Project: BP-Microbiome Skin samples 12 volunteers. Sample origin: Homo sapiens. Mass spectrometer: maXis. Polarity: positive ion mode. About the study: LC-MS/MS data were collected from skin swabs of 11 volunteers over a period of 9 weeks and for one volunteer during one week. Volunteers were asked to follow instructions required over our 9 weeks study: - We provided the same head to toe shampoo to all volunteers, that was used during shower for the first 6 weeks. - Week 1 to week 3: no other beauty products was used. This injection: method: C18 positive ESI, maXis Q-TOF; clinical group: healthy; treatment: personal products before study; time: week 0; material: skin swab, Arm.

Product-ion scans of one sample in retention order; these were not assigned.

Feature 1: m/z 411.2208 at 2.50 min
| mz | int |
| ---: | ---: |
| 101.0608 | 18 |
| 130.0870 | 15 |
| 147.8095 | 17 |
| 175.1346 | 14 |
| 191.0659 | 17 |
| 206.2007 | 17 |
| 216.8598 | 17 |
| 243.1305 | 17 |
| 278.1318 | 17 |
| 301.0049 | 16 |
| 326.0871 | 13 |
| 332.2145 | 14 |
| 365.1115 | 17 |
| 376.9083 | 14 |
| 380.9327 | 14 |
| 404.1599 | 26 |
| 409.1844 | 100 |
| 409.2421 | 19 |

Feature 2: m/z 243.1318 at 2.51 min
| mz | int |
| ---: | ---: |
| 83.0217 | 63 |
| 102.0906 | 87 |
| 112.0057 | 71 |
| 125.0934 | 97 |
| 151.0755 | 68 |
| 178.0563 | 85 |
| 187.0317 | 43 |
| 197.0389 | 63 |
| 197.1366 | 72 |
| 203.0273 | 75 |
| 207.1352 | 76 |
| 218.1116 | 71 |
| 225.0774 | 47 |
| 225.9939 | 100 |
| 237.0424 | 90 |

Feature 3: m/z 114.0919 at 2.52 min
| mz | int |
| ---: | ---: |
| 82.5390 | 31 |
| 97.0643 | 5 |
| 102.5048 | 25 |
| 114.0932 | 100 |

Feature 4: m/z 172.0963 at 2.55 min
| mz | int |
| ---: | ---: |
| 87.0461 | 48 |
| 109.0983 | 31 |
| 113.0453 | 41 |
| 131.9255 | 48 |
| 132.0031 | 39 |
| 155.9721 | 36 |
| 156.0143 | 39 |
| 172.0951 | 100 |

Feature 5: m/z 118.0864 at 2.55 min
| mz | int |
| ---: | ---: |
| 96.0076 | 49 |
| 98.9536 | 41 |
| 113.9581 | 38 |
| 118.0844 | 100 |

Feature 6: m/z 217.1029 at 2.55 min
| mz | int |
| ---: | ---: |
| 80.9482 | 24 |
| 95.0847 | 26 |
| 116.0023 | 30 |
| 119.0842 | 43 |
| 133.9253 | 29 |
| 151.9320 | 30 |
| 157.0938 | 32 |
| 158.0795 | 27 |
| 158.9931 | 25 |
| 173.0573 | 21 |
| 182.9088 | 21 |
| 188.9232 | 27 |
| 191.0028 | 23 |
| 191.0220 | 24 |
| 198.9522 | 20 |
| 199.0897 | 32 |
| 201.0185 | 27 |
| 217.1013 | 100 |

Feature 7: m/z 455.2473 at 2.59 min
| mz | int |
| ---: | ---: |
| 89.0599 | 14 |
| 121.0380 | 12 |
| 131.0729 | 12 |
| 175.0862 | 17 |
| 217.1088 | 12 |
| 226.1015 | 14 |
| 239.1506 | 27 |
| 240.1253 | 12 |
| 287.1422 | 12 |
| 293.8842 | 13 |
| 295.1977 | 12 |
| 299.0011 | 16 |
| 301.0877 | 12 |
| 305.1809 | 20 |
| 367.1846 | 14 |
| 409.1830 | 25 |
| 453.2090 | 14 |
| 455.2486 | 100 |

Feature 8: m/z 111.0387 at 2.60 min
| mz | int |
| ---: | ---: |
| 79.0157 | 63 |
| 87.0048 | 68 |
| 91.0253 | 72 |
| 99.0129 | 100 |
| 100.0303 | 50 |

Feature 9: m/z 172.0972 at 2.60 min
| mz | int |
| ---: | ---: |
| 83.0942 | 72 |
| 86.0594 | 91 |
| 109.1004 | 58 |
| 110.1035 | 70 |
| 114.0913 | 75 |
| 129.9760 | 81 |
| 130.9864 | 71 |
| 137.0151 | 93 |
| 138.9884 | 64 |
| 144.9618 | 62 |
| 149.9415 | 93 |
| 150.0146 | 43 |
| 155.0647 | 80 |
| 155.0870 | 100 |
| 160.0375 | 91 |

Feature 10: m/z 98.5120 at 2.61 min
| mz | int |
| ---: | ---: |
| 80.9393 | 38 |
| 87.0051 | 100 |

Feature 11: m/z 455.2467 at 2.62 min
| mz | int |
| ---: | ---: |
| 86.0982 | 27 |
| 87.0415 | 21 |
| 109.0610 | 24 |
| 130.0558 | 35 |
| 135.1160 | 23 |
| 158.9981 | 25 |
| 176.0962 | 28 |
| 254.8502 | 21 |
| 264.0977 | 23 |
| 268.1708 | 25 |
| 305.1614 | 25 |
| 319.1745 | 23 |
| 319.9706 | 28 |
| 331.2154 | 22 |
| 384.9630 | 27 |
| 393.1977 | 24 |
| 452.2790 | 26 |
| 453.2088 | 100 |

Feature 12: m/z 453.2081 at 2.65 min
| mz | int |
| ---: | ---: |
| 87.0433 | 26 |
| 110.0285 | 23 |
| 125.0978 | 21 |
| 133.0834 | 24 |
| 138.0549 | 20 |
| 141.1647 | 25 |
| 183.9939 | 27 |
| 190.8819 | 18 |
| 209.0767 | 18 |
| 220.9303 | 17 |
| 279.1075 | 25 |
| 340.1677 | 16 |
| 367.1618 | 21 |
| 397.0460 | 24 |
| 410.0521 | 18 |
| 411.2363 | 19 |
| 412.8424 | 18 |
| 453.2069 | 100 |

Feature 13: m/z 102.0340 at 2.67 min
| mz | int |
| ---: | ---: |
| 79.0185 | 100 |
| 88.0235 | 69 |
| 97.0310 | 94 |
| 99.0267 | 72 |

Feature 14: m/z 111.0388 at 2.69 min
| mz | int |
| ---: | ---: |
| 87.0006 | 89 |
| 88.0234 | 64 |
| 96.0057 | 45 |
| 97.0290 | 51 |
| 99.0149 | 100 |

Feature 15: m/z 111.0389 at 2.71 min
| mz | int |
| ---: | ---: |
| 79.0163 | 100 |
| 86.9117 | 89 |
| 87.0044 | 32 |
| 88.0237 | 88 |
| 97.0280 | 95 |
| 98.0145 | 62 |
| 102.0304 | 24 |

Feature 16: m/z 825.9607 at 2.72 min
| mz | int |
| ---: | ---: |
| 175.9986 | 71 |
| 247.8976 | 41 |
| 261.9022 | 42 |
| 266.8897 | 38 |
| 337.8993 | 46 |
| 471.9179 | 39 |
| 474.9457 | 46 |
| 486.1537 | 39 |
| 524.9570 | 44 |
| 588.2310 | 50 |
| 604.7818 | 38 |
| 630.9694 | 45 |
| 651.1215 | 42 |
| 652.7407 | 51 |
| 693.9190 | 39 |
| 711.9446 | 41 |
| 823.0324 | 48 |
| 825.9673 | 100 |

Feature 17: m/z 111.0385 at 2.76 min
| mz | int |
| ---: | ---: |
| 77.9976 | 51 |
| 87.9693 | 59 |
| 89.0072 | 47 |
| 91.0100 | 36 |
| 99.0137 | 100 |

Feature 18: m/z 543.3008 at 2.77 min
| mz | int |
| ---: | ---: |
| 87.0451 | 18 |
| 89.0610 | 34 |
| 99.0432 | 20 |
| 111.0444 | 28 |
| 133.0880 | 46 |
| 155.0703 | 19 |
| 175.1004 | 18 |
| 177.1053 | 31 |
| 201.1622 | 22 |
| 217.0209 | 20 |
| 254.0542 | 23 |
| 261.1315 | 22 |
| 349.1903 | 33 |
| 357.0919 | 20 |
| 425.2085 | 18 |
| 507.9933 | 18 |
| 509.9936 | 26 |
| 543.2997 | 100 |

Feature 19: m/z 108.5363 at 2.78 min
| mz | int |
| ---: | ---: |
| 82.5189 | 4 |
| 86.0059 | 28 |
| 86.5026 | 12 |
| 86.8431 | 9 |
| 87.0025 | 37 |
| 97.5207 | 49 |
| 98.5123 | 100 |
| 99.0109 | 32 |
| 108.5363 | 28 |

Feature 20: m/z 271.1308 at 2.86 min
| mz | int |
| ---: | ---: |
| 85.0628 | 68 |
| 89.0579 | 72 |
| 119.0820 | 67 |
| 131.1071 | 51 |
| 134.9659 | 55 |
| 159.0733 | 88 |
| 171.1119 | 62 |
| 177.1107 | 62 |
| 193.1158 | 62 |
| 193.1435 | 81 |
| 211.0764 | 68 |
| 211.9842 | 63 |
| 212.0826 | 53 |
| 212.9404 | 69 |
| 229.9650 | 100 |
| 231.1270 | 60 |
| 233.0592 | 53 |
| 252.9687 | 53 |

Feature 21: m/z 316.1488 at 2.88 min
| mz | int |
| ---: | ---: |
| 89.0593 | 49 |
| 95.0575 | 21 |
| 133.0627 | 26 |
| 133.0846 | 20 |
| 139.0658 | 18 |
| 143.0891 | 23 |
| 149.0558 | 21 |
| 207.1181 | 24 |
| 209.0940 | 18 |
| 219.0816 | 21 |
| 235.9878 | 20 |
| 240.9115 | 17 |
| 254.1145 | 18 |
| 271.1086 | 24 |
| 272.9513 | 25 |
| 283.0401 | 23 |
| 298.9805 | 28 |
| 316.1493 | 100 |

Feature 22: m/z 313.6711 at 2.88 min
| mz | int |
| ---: | ---: |
| 89.0597 | 72 |
| 155.0698 | 56 |
| 164.0713 | 57 |
| 180.0701 | 68 |
| 186.0826 | 61 |
| 208.0977 | 54 |
| 213.0129 | 54 |
| 225.0178 | 58 |
| 233.0617 | 58 |
| 247.0970 | 60 |
| 252.1536 | 66 |
| 253.1265 | 59 |
| 259.1172 | 59 |
| 260.1038 | 64 |
| 261.1307 | 68 |
| 269.1190 | 60 |
| 303.1383 | 73 |
| 305.1559 | 100 |

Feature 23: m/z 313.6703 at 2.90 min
| mz | int |
| ---: | ---: |
| 83.0507 | 61 |
| 99.0446 | 64 |
| 131.0719 | 61 |
| 133.0844 | 100 |
| 141.1624 | 66 |
| 161.0653 | 59 |
| 174.0761 | 63 |
| 186.0835 | 68 |
| 198.8850 | 62 |
| 202.0740 | 60 |
| 205.0777 | 78 |
| 209.1228 | 60 |
| 212.9085 | 84 |
| 225.0924 | 74 |
| 230.1107 | 66 |
| 261.1339 | 59 |
| 279.1673 | 61 |
| 305.1630 | 60 |

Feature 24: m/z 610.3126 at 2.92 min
| mz | int |
| ---: | ---: |
| 228.1387 | 7 |
| 254.9707 | 7 |
| 303.0420 | 8 |
| 303.0609 | 6 |
| 347.1398 | 6 |
| 368.8396 | 7 |
| 372.2261 | 5 |
| 411.0227 | 6 |
| 428.6546 | 8 |
| 455.3491 | 8 |
| 494.9637 | 6 |
| 521.0880 | 9 |
| 547.3351 | 6 |
| 549.1551 | 6 |
| 549.3041 | 8 |
| 587.5079 | 6 |
| 607.3117 | 6 |
| 610.3151 | 100 |

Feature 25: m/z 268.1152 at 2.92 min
| mz | int |
| ---: | ---: |
| 86.0575 | 24 |
| 100.0799 | 28 |
| 101.0618 | 62 |
| 136.0627 | 29 |
| 162.1367 | 22 |
| 172.0985 | 24 |
| 181.0477 | 30 |
| 186.1102 | 50 |
| 186.9909 | 21 |
| 190.0616 | 22 |
| 191.1841 | 25 |
| 193.1987 | 25 |
| 217.0824 | 26 |
| 219.0992 | 22 |
| 249.1542 | 27 |
| 250.1079 | 26 |
| 266.1011 | 31 |
| 268.1151 | 100 |

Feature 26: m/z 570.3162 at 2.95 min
| mz | int |
| ---: | ---: |
| 159.0833 | 11 |
| 163.0720 | 9 |
| 169.0689 | 12 |
| 196.1136 | 12 |
| 199.1008 | 9 |
| 250.1152 | 9 |
| 257.1051 | 10 |
| 364.1814 | 9 |
| 387.1032 | 11 |
| 470.1100 | 10 |
| 486.2148 | 10 |
| 515.0520 | 10 |
| 518.6041 | 9 |
| 529.1920 | 9 |
| 533.0816 | 8 |
| 567.3833 | 9 |
| 568.2975 | 9 |
| 570.3152 | 100 |

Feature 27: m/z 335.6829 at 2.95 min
| mz | int |
| ---: | ---: |
| 78.0398 | 41 |
| 89.0592 | 63 |
| 125.0600 | 31 |
| 129.0529 | 43 |
| 133.0832 | 71 |
| 174.0794 | 35 |
| 189.0461 | 32 |
| 196.1024 | 40 |
| 207.0477 | 51 |
| 208.1026 | 36 |
| 217.1104 | 31 |
| 230.1152 | 37 |
| 252.1250 | 43 |
| 274.1307 | 36 |
| 287.1483 | 36 |
| 303.1422 | 46 |
| 313.1422 | 30 |
| 327.1732 | 100 |

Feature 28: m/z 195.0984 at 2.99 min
| mz | int |
| ---: | ---: |
| 89.0597 | 17 |
| 120.0841 | 15 |
| 148.9767 | 16 |
| 151.0951 | 14 |
| 158.0220 | 14 |
| 164.0967 | 26 |
| 166.0352 | 14 |
| 176.9149 | 10 |
| 176.9810 | 21 |
| 195.0982 | 100 |

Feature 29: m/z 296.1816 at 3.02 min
| mz | int |
| ---: | ---: |
| 78.0749 | 63 |
| 80.0546 | 40 |
| 102.0664 | 47 |
| 117.0902 | 62 |
| 124.0926 | 37 |
| 125.1289 | 36 |
| 133.0868 | 100 |
| 135.9769 | 39 |
| 146.0955 | 56 |
| 177.1136 | 40 |
| 199.1260 | 62 |
| 223.0776 | 40 |
| 225.1339 | 51 |
| 237.0362 | 48 |
| 246.9218 | 35 |
| 247.2437 | 40 |
| 257.2511 | 77 |
| 296.1786 | 40 |

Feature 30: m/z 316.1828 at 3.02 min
| mz | int |
| ---: | ---: |
| 89.0602 | 91 |
| 100.0521 | 43 |
| 111.0441 | 41 |
| 123.1135 | 43 |
| 132.8220 | 45 |
| 149.0679 | 41 |
| 166.0915 | 46 |
| 177.1158 | 45 |
| 191.0521 | 42 |
| 207.0550 | 42 |
| 208.1234 | 47 |
| 210.1184 | 45 |
| 210.9116 | 41 |
| 218.1262 | 51 |
| 219.1167 | 47 |
| 293.1376 | 51 |
| 307.1672 | 100 |
| 307.6753 | 51 |

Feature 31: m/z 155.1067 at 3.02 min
| mz | int |
| ---: | ---: |
| 91.0555 | 31 |
| 95.0885 | 36 |
| 113.9622 | 43 |
| 117.9350 | 27 |
| 119.0819 | 25 |
| 120.0870 | 63 |
| 127.1068 | 22 |
| 137.0963 | 49 |
| 155.1083 | 100 |

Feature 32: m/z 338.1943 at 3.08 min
| mz | int |
| ---: | ---: |
| 89.0614 | 78 |
| 90.0613 | 52 |
| 111.0452 | 94 |
| 122.0659 | 55 |
| 132.0602 | 55 |
| 133.0871 | 76 |
| 144.0787 | 97 |
| 151.1024 | 57 |
| 166.0928 | 98 |
| 175.0980 | 57 |
| 177.1134 | 63 |
| 197.1114 | 60 |
| 207.1180 | 55 |
| 217.1057 | 52 |
| 221.1354 | 52 |
| 232.1300 | 60 |
| 239.1497 | 52 |
| 329.1794 | 100 |

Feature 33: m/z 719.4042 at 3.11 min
| mz | int |
| ---: | ---: |
| 89.0603 | 18 |
| 111.0427 | 20 |
| 133.0844 | 30 |
| 133.1062 | 14 |
| 143.0747 | 11 |
| 155.0661 | 19 |
| 177.1140 | 10 |
| 178.1172 | 10 |
| 181.0850 | 18 |
| 244.1185 | 12 |
| 261.1363 | 14 |
| 265.1646 | 11 |
| 311.2019 | 11 |
| 455.2438 | 10 |
| 499.2715 | 12 |
| 569.3284 | 11 |
| 572.3706 | 12 |
| 719.4050 | 100 |

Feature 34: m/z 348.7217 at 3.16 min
| mz | int |
| ---: | ---: |
| 89.0599 | 72 |
| 90.0644 | 26 |
| 102.0686 | 31 |
| 131.0661 | 41 |
| 133.0843 | 100 |
| 155.0970 | 53 |
| 161.0174 | 22 |
| 177.1119 | 35 |
| 199.1225 | 32 |
| 217.0063 | 25 |
| 222.1358 | 28 |
| 230.1158 | 22 |
| 249.1481 | 25 |
| 263.1488 | 24 |
| 328.1006 | 22 |
| 340.2026 | 35 |
| 340.7104 | 52 |
| 341.2099 | 22 |

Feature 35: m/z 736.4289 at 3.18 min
| mz | int |
| ---: | ---: |
| 111.0463 | 11 |
| 117.0580 | 12 |
| 131.0661 | 11 |
| 133.0867 | 38 |
| 143.0653 | 10 |
| 177.1120 | 14 |
| 221.1667 | 11 |
| 239.1559 | 11 |
| 240.1437 | 10 |
| 262.1596 | 11 |
| 287.1551 | 10 |
| 514.8987 | 10 |
| 638.6976 | 10 |
| 640.2158 | 11 |
| 719.4066 | 17 |
| 720.4025 | 16 |
| 720.4098 | 17 |
| 736.4328 | 100 |

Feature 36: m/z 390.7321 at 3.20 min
| mz | int |
| ---: | ---: |
| 80.0564 | 22 |
| 89.0598 | 70 |
| 125.0600 | 26 |
| 131.0762 | 21 |
| 133.0851 | 100 |
| 144.0771 | 20 |
| 174.0891 | 21 |
| 175.0951 | 19 |
| 177.1096 | 24 |
| 219.1235 | 29 |
| 221.1381 | 19 |
| 241.1340 | 55 |
| 261.1317 | 29 |
| 263.1474 | 29 |
| 285.1609 | 24 |
| 349.1741 | 33 |
| 382.2203 | 21 |
| 382.7214 | 26 |

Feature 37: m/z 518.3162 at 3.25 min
| mz | int |
| ---: | ---: |
| 89.0595 | 48 |
| 122.0637 | 30 |
| 133.0851 | 65 |
| 173.0761 | 38 |
| 177.1067 | 24 |
| 199.0970 | 26 |
| 305.1528 | 26 |
| 306.1587 | 23 |
| 327.1728 | 47 |
| 331.1808 | 23 |
| 501.2952 | 52 |
| 501.7859 | 27 |
| 502.2948 | 28 |
| 509.8038 | 37 |
| 510.2979 | 32 |
| 510.7987 | 26 |
| 512.2838 | 100 |
| 512.7839 | 40 |

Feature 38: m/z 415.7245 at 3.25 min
| mz | int |
| ---: | ---: |
| 89.0612 | 100 |
| 109.0678 | 34 |
| 111.0492 | 29 |
| 129.0642 | 27 |
| 133.0848 | 30 |
| 177.1108 | 32 |
| 186.0825 | 25 |
| 230.1148 | 36 |
| 233.0833 | 26 |
| 252.1261 | 24 |
| 261.1323 | 28 |
| 285.1710 | 25 |
| 311.1529 | 24 |
| 331.1722 | 26 |
| 338.2089 | 25 |
| 349.1852 | 36 |
| 382.7272 | 25 |
| 392.1992 | 36 |

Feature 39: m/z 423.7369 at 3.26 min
| mz | int |
| ---: | ---: |
| 89.0605 | 95 |
| 111.0441 | 35 |
| 133.0877 | 90 |
| 175.0952 | 36 |
| 230.1115 | 39 |
| 241.1380 | 33 |
| 252.1284 | 35 |
| 274.1346 | 45 |
| 318.1832 | 42 |
| 327.2108 | 33 |
| 329.1925 | 34 |
| 349.1802 | 38 |
| 391.1975 | 37 |
| 393.2122 | 44 |
| 404.7372 | 46 |
| 415.2252 | 100 |
| 415.7224 | 51 |
| 416.2217 | 33 |

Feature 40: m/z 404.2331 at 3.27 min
| mz | int |
| ---: | ---: |
| 87.0478 | 24 |
| 89.0596 | 46 |
| 129.0552 | 25 |
| 133.0864 | 100 |
| 144.0785 | 25 |
| 166.0928 | 29 |
| 177.1120 | 49 |
| 195.1228 | 24 |
| 206.1152 | 18 |
| 210.1134 | 41 |
| 219.1189 | 35 |
| 230.1157 | 18 |
| 254.1391 | 21 |
| 263.1531 | 24 |
| 285.1644 | 22 |
| 395.2245 | 50 |
| 395.7249 | 22 |
| 396.2275 | 24 |

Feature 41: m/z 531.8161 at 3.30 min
| mz | int |
| ---: | ---: |
| 89.0589 | 100 |
| 133.0860 | 94 |
| 177.1133 | 44 |
| 178.1147 | 31 |
| 199.0897 | 36 |
| 210.1157 | 31 |
| 221.1406 | 32 |
| 261.1446 | 31 |
| 287.1510 | 40 |
| 305.1543 | 33 |
| 313.1550 | 35 |
| 339.2115 | 39 |
| 393.2066 | 58 |
| 473.9887 | 40 |
| 479.2670 | 47 |
| 512.7629 | 32 |
| 523.3073 | 100 |
| 523.8085 | 81 |

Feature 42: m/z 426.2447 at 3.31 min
| mz | int |
| ---: | ---: |
| 89.0602 | 81 |
| 90.0605 | 34 |
| 111.0443 | 38 |
| 113.0628 | 35 |
| 133.0868 | 100 |
| 155.0699 | 32 |
| 177.1113 | 98 |
| 185.1118 | 22 |
| 188.1055 | 22 |
| 219.1308 | 24 |
| 241.1323 | 27 |
| 263.1445 | 40 |
| 285.1564 | 38 |
| 349.1842 | 25 |
| 393.2093 | 22 |
| 417.2388 | 43 |
| 417.7418 | 51 |
| 423.7174 | 26 |

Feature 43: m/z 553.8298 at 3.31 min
| mz | int |
| ---: | ---: |
| 87.0470 | 26 |
| 89.0595 | 53 |
| 111.0440 | 23 |
| 113.0601 | 39 |
| 117.0903 | 39 |
| 133.0860 | 69 |
| 134.0930 | 29 |
| 177.1116 | 52 |
| 199.0963 | 18 |
| 261.1302 | 31 |
| 305.1592 | 20 |
| 349.1793 | 26 |
| 419.2203 | 25 |
| 533.0954 | 19 |
| 536.3039 | 19 |
| 545.3143 | 100 |
| 545.8159 | 41 |
| 553.8270 | 27 |

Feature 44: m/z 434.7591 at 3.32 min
| mz | int |
| ---: | ---: |
| 85.0133 | 37 |
| 89.0589 | 81 |
| 114.0599 | 34 |
| 122.0681 | 34 |
| 132.0750 | 34 |
| 133.0869 | 82 |
| 134.0930 | 33 |
| 155.0711 | 34 |
| 166.0890 | 36 |
| 171.1379 | 40 |
| 175.0944 | 47 |
| 177.1146 | 60 |
| 285.1652 | 100 |
| 296.1582 | 35 |
| 316.1840 | 34 |
| 327.2368 | 45 |
| 395.1785 | 43 |
| 426.2419 | 63 |

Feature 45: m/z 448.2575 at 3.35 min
| mz | int |
| ---: | ---: |
| 89.0592 | 60 |
| 95.0478 | 17 |
| 99.0445 | 20 |
| 100.0521 | 25 |
| 133.0861 | 100 |
| 134.0891 | 18 |
| 144.0757 | 21 |
| 166.0954 | 16 |
| 176.1040 | 13 |
| 177.1120 | 38 |
| 188.1072 | 25 |
| 197.1095 | 19 |
| 219.1228 | 13 |
| 285.1615 | 26 |
| 296.1494 | 25 |
| 307.1744 | 18 |
| 329.1909 | 24 |
| 448.2560 | 18 |

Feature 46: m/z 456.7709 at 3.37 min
| mz | int |
| ---: | ---: |
| 87.0422 | 69 |
| 89.0606 | 87 |
| 97.0642 | 37 |
| 99.0445 | 38 |
| 111.0419 | 40 |
| 133.0855 | 100 |
| 221.1370 | 73 |
| 230.1426 | 43 |
| 238.1454 | 49 |
| 241.1348 | 72 |
| 263.1646 | 45 |
| 263.2130 | 51 |
| 307.6950 | 48 |
| 381.0411 | 38 |
| 393.2206 | 37 |
| 404.2396 | 41 |
| 448.2626 | 65 |
| 448.7610 | 52 |

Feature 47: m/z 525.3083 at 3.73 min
| mz | int |
| ---: | ---: |
| 89.0592 | 100 |
| 107.8540 | 23 |
| 113.0602 | 26 |
| 121.0620 | 23 |
| 122.0593 | 29 |
| 133.0851 | 82 |
| 134.0873 | 22 |
| 155.0672 | 22 |
| 196.1358 | 31 |
| 197.1114 | 23 |
| 323.1537 | 45 |
| 327.1988 | 22 |
| 333.2116 | 26 |
| 348.8233 | 21 |
| 349.1835 | 22 |
| 454.4205 | 22 |
| 507.3034 | 24 |
| 517.9478 | 32 |

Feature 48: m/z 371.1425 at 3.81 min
| mz | int |
| ---: | ---: |
| 99.1138 | 15 |
| 167.1050 | 12 |
| 227.1249 | 12 |
| 245.1508 | 13 |
| 262.9487 | 14 |
| 269.2069 | 10 |
| 270.1537 | 13 |
| 270.7257 | 13 |
| 287.1618 | 13 |
| 289.2136 | 14 |
| 295.1772 | 12 |
| 298.0805 | 10 |
| 311.1459 | 14 |
| 342.0915 | 12 |
| 355.1075 | 10 |
| 356.1182 | 22 |
| 369.2177 | 10 |
| 371.1431 | 100 |

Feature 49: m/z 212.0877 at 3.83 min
| mz | int |
| ---: | ---: |
| 76.9095 | 5 |
| 105.0523 | 49 |
| 114.0875 | 50 |
| 117.0559 | 50 |
| 130.0863 | 50 |
| 133.9700 | 34 |
| 149.0568 | 37 |
| 177.1344 | 43 |
| 184.1448 | 9 |
| 212.0896 | 100 |

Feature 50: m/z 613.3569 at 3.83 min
| mz | int |
| ---: | ---: |
| 101.0568 | 50 |
| 115.0813 | 51 |
| 177.1053 | 100 |
| 195.1266 | 47 |
| 199.1278 | 54 |
| 202.1106 | 53 |
| 230.1518 | 60 |
| 397.2043 | 58 |
| 438.0982 | 45 |
| 438.7558 | 55 |
| 454.8487 | 42 |
| 537.3448 | 44 |
| 555.2933 | 52 |
| 575.7097 | 42 |
| 598.6813 | 44 |
| 604.7278 | 44 |
| 605.3439 | 46 |
| 611.6747 | 60 |

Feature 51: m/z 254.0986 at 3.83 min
| mz | int |
| ---: | ---: |
| 98.9852 | 9 |
| 123.0430 | 63 |
| 137.1268 | 38 |
| 153.1645 | 39 |
| 159.0206 | 35 |
| 172.0929 | 100 |
| 186.1085 | 48 |
| 195.0266 | 45 |
| 197.2455 | 11 |
| 212.9258 | 39 |
| 239.1505 | 46 |
| 241.7545 | 37 |
| 254.0993 | 97 |

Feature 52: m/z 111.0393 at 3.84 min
| mz | int |
| ---: | ---: |
| 87.0043 | 32 |
| 88.0253 | 32 |
| 88.8835 | 14 |
| 90.0077 | 36 |
| 94.9025 | 28 |
| 96.0101 | 98 |
| 97.0281 | 30 |
| 99.0135 | 100 |
| 100.0163 | 35 |
| 102.0324 | 26 |

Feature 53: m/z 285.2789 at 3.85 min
| mz | int |
| ---: | ---: |
| 81.0699 | 26 |
| 103.0711 | 37 |
| 109.0651 | 27 |
| 152.0545 | 26 |
| 162.1114 | 17 |
| 163.1457 | 30 |
| 169.0896 | 26 |
| 191.1786 | 37 |
| 192.1363 | 24 |
| 205.1943 | 14 |
| 248.9848 | 26 |
| 249.0601 | 22 |
| 266.1335 | 29 |
| 266.1822 | 18 |
| 266.8962 | 17 |
| 268.0699 | 25 |
| 279.0244 | 24 |
| 285.2777 | 100 |

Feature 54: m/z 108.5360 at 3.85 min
| mz | int |
| ---: | ---: |
| 81.0699 | 100 |
| 89.0053 | 56 |
| 97.0261 | 76 |
| 98.0145 | 76 |
| 99.0109 | 8 |

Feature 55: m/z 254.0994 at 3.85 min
| mz | int |
| ---: | ---: |
| 83.0797 | 37 |
| 85.1031 | 35 |
| 87.0489 | 55 |
| 95.0459 | 43 |
| 109.0983 | 29 |
| 117.9955 | 38 |
| 163.9872 | 28 |
| 172.0957 | 71 |
| 173.1279 | 29 |
| 195.0993 | 33 |
| 196.0969 | 40 |
| 201.9298 | 36 |
| 232.0769 | 36 |
| 237.2200 | 27 |
| 239.1467 | 29 |
| 241.1151 | 25 |
| 252.1283 | 28 |
| 254.1008 | 100 |

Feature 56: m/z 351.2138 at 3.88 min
| mz | int |
| ---: | ---: |
| 114.8980 | 35 |
| 136.0790 | 26 |
| 139.0751 | 29 |
| 202.8999 | 19 |
| 210.9232 | 33 |
| 211.1340 | 36 |
| 223.1697 | 28 |
| 229.9980 | 26 |
| 237.1221 | 35 |
| 249.1417 | 22 |
| 274.9946 | 27 |
| 286.1555 | 25 |
| 311.1144 | 27 |
| 313.1971 | 30 |
| 333.0158 | 33 |
| 334.9413 | 19 |
| 349.1800 | 38 |
| 351.2119 | 100 |

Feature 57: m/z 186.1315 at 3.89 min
| mz | int |
| ---: | ---: |
| 84.0464 | 24 |
| 89.0428 | 19 |
| 121.0949 | 20 |
| 123.1180 | 19 |
| 125.9821 | 17 |
| 127.0911 | 19 |
| 128.0949 | 12 |
| 143.9583 | 21 |
| 145.1053 | 16 |
| 157.0564 | 26 |
| 163.1141 | 100 |
| 164.1212 | 14 |
| 165.0392 | 24 |
| 167.1051 | 17 |
| 175.0768 | 25 |
| 181.1236 | 40 |
| 182.1263 | 19 |
| 186.1276 | 29 |

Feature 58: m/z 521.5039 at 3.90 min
| mz | int |
| ---: | ---: |
| 87.0470 | 48 |
| 89.0597 | 39 |
| 133.0890 | 68 |
| 157.0564 | 51 |
| 188.1058 | 68 |
| 255.0565 | 45 |
| 281.0803 | 38 |
| 292.1862 | 40 |
| 306.9419 | 45 |
| 331.0742 | 39 |
| 386.9703 | 44 |
| 393.3037 | 52 |
| 420.1163 | 39 |
| 453.9462 | 43 |
| 499.0030 | 60 |
| 507.4984 | 100 |
| 508.9392 | 52 |
| 521.5056 | 40 |

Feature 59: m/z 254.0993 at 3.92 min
| mz | int |
| ---: | ---: |
| 84.1066 | 4 |
| 149.1296 | 34 |
| 157.0365 | 22 |
| 167.1076 | 45 |
| 170.9715 | 40 |
| 172.0953 | 100 |
| 177.9900 | 30 |
| 193.0909 | 38 |
| 194.0036 | 25 |
| 194.0451 | 36 |
| 195.1044 | 43 |
| 222.1730 | 32 |
| 233.0773 | 30 |
| 237.1496 | 25 |
| 239.1580 | 39 |
| 239.7742 | 8 |
| 248.0071 | 24 |
| 254.0998 | 94 |

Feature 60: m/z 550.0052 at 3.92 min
| mz | int |
| ---: | ---: |
| 115.9573 | 100 |
| 133.0845 | 48 |
| 177.1106 | 50 |
| 188.1017 | 68 |
| 289.1427 | 51 |
| 329.1167 | 46 |
| 353.2070 | 50 |
| 398.8622 | 50 |
| 425.1388 | 47 |
| 458.1361 | 46 |
| 490.2076 | 50 |
| 510.0026 | 58 |
| 515.2957 | 49 |
| 519.2563 | 45 |
| 523.6823 | 46 |
| 526.9863 | 53 |
| 534.0506 | 47 |
| 536.9978 | 70 |

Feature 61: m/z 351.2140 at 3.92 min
| mz | int |
| ---: | ---: |
| 97.0643 | 14 |
| 118.0905 | 22 |
| 131.0843 | 20 |
| 170.1407 | 31 |
| 173.1305 | 31 |
| 179.0737 | 22 |
| 193.0495 | 19 |
| 212.0912 | 24 |
| 217.0795 | 28 |
| 251.1633 | 26 |
| 254.9644 | 11 |
| 261.0150 | 27 |
| 263.8715 | 25 |
| 272.0521 | 23 |
| 314.8528 | 20 |
| 324.2088 | 20 |
| 331.2008 | 24 |
| 351.2097 | 100 |

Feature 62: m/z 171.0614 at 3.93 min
| mz | int |
| ---: | ---: |
| 86.0594 | 91 |
| 95.0846 | 95 |
| 109.1046 | 81 |
| 130.9728 | 56 |
| 148.9762 | 95 |
| 149.0616 | 100 |
| 152.9505 | 68 |
| 171.0600 | 70 |

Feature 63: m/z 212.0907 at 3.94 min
| mz | int |
| ---: | ---: |
| 112.9925 | 35 |
| 121.0993 | 48 |
| 125.9843 | 36 |
| 127.1316 | 52 |
| 130.0861 | 100 |
| 131.8935 | 37 |
| 146.0746 | 39 |
| 151.9761 | 45 |
| 152.1526 | 38 |
| 170.9450 | 35 |
| 172.0311 | 39 |
| 183.1347 | 48 |
| 188.0036 | 45 |
| 191.0962 | 53 |
| 193.0993 | 65 |
| 195.1194 | 43 |
| 200.0979 | 41 |
| 212.0891 | 73 |

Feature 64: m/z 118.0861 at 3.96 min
| mz | int |
| ---: | ---: |
| 89.9625 | 29 |
| 100.0263 | 22 |
| 106.0327 | 15 |
| 112.9756 | 17 |
| 118.0883 | 100 |

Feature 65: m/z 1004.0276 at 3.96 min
| mz | int |
| ---: | ---: |
| 185.1120 | 28 |
| 234.0831 | 24 |
| 255.0948 | 22 |
| 434.2499 | 35 |
| 470.0587 | 34 |
| 473.2362 | 22 |
| 519.5013 | 23 |
| 553.6601 | 30 |
| 557.0565 | 22 |
| 580.0587 | 35 |
| 649.8847 | 31 |
| 653.9910 | 22 |
| 794.6885 | 22 |
| 798.1162 | 22 |
| 877.2042 | 27 |
| 921.9961 | 40 |
| 943.9890 | 100 |
| 972.7828 | 25 |

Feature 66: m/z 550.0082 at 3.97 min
| mz | int |
| ---: | ---: |
| 89.0598 | 55 |
| 115.9628 | 67 |
| 133.0853 | 52 |
| 133.9678 | 51 |
| 146.0938 | 67 |
| 157.0839 | 58 |
| 203.1068 | 74 |
| 223.0274 | 49 |
| 257.1340 | 52 |
| 288.9604 | 59 |
| 290.3577 | 55 |
| 300.8983 | 50 |
| 305.0782 | 59 |
| 470.1449 | 55 |
| 519.0073 | 100 |
| 526.5115 | 49 |
| 526.9860 | 98 |
| 527.4818 | 56 |

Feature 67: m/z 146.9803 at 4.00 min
| mz | int |
| ---: | ---: |
| 91.0689 | 54 |
| 94.0196 | 54 |
| 110.9709 | 36 |
| 115.0301 | 100 |
| 123.9643 | 62 |
| 129.9510 | 22 |
| 130.0077 | 63 |

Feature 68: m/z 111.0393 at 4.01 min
| mz | int |
| ---: | ---: |
| 79.0175 | 29 |
| 87.0025 | 28 |
| 88.0216 | 30 |
| 88.0365 | 39 |
| 97.0284 | 69 |
| 98.0637 | 7 |
| 99.0118 | 100 |
| 100.0899 | 9 |
| 100.1277 | 14 |
| 104.0340 | 24 |
| 108.0213 | 41 |

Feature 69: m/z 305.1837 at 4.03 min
| mz | int |
| ---: | ---: |
| 121.0271 | 32 |
| 138.1250 | 10 |
| 141.1671 | 15 |
| 163.0417 | 38 |
| 207.1210 | 26 |
| 214.0674 | 25 |
| 245.1518 | 100 |
| 246.1598 | 30 |
| 247.1502 | 26 |
| 247.7975 | 10 |
| 259.0693 | 32 |
| 263.0489 | 23 |
| 264.0654 | 26 |
| 284.1550 | 25 |
| 305.1830 | 27 |

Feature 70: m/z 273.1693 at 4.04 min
| mz | int |
| ---: | ---: |
| 107.0874 | 41 |
| 153.1326 | 46 |
| 159.0558 | 30 |
| 182.1890 | 40 |
| 189.1146 | 37 |
| 190.1082 | 29 |
| 206.9866 | 32 |
| 208.0662 | 35 |
| 224.9135 | 34 |
| 226.1046 | 34 |
| 226.1793 | 29 |
| 231.0273 | 43 |
| 237.0579 | 52 |
| 247.0252 | 28 |
| 250.9965 | 32 |
| 257.1913 | 19 |
| 257.2455 | 23 |
| 273.1670 | 100 |

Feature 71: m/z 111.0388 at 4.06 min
| mz | int |
| ---: | ---: |
| 78.0029 | 60 |
| 88.0226 | 46 |
| 91.0253 | 33 |
| 97.0296 | 100 |
| 98.0874 | 51 |
| 99.0129 | 43 |
| 100.0581 | 53 |
| 106.0367 | 52 |

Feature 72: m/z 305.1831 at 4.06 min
| mz | int |
| ---: | ---: |
| 107.0977 | 21 |
| 121.0336 | 19 |
| 123.1180 | 27 |
| 125.1001 | 25 |
| 153.0096 | 17 |
| 157.1760 | 21 |
| 170.0708 | 18 |
| 187.0970 | 17 |
| 196.9636 | 23 |
| 240.1223 | 25 |
| 245.1519 | 100 |
| 247.1595 | 19 |
| 250.8831 | 18 |
| 263.0584 | 21 |
| 270.1766 | 19 |
| 283.0535 | 18 |
| 285.1644 | 25 |
| 287.0609 | 17 |

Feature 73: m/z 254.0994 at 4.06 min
| mz | int |
| ---: | ---: |
| 84.9602 | 23 |
| 87.0433 | 23 |
| 133.9769 | 35 |
| 134.9659 | 22 |
| 140.0733 | 23 |
| 151.1171 | 31 |
| 178.9754 | 29 |
| 181.0424 | 21 |
| 187.1133 | 25 |
| 207.0609 | 26 |
| 207.1324 | 21 |
| 209.1572 | 22 |
| 212.9404 | 22 |
| 234.0800 | 28 |
| 236.1619 | 22 |
| 237.2262 | 28 |
| 239.1498 | 28 |
| 254.0989 | 100 |

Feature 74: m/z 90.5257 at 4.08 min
| mz | int |
| ---: | ---: |
| 79.0189 | 29 |
| 88.0234 | 100 |
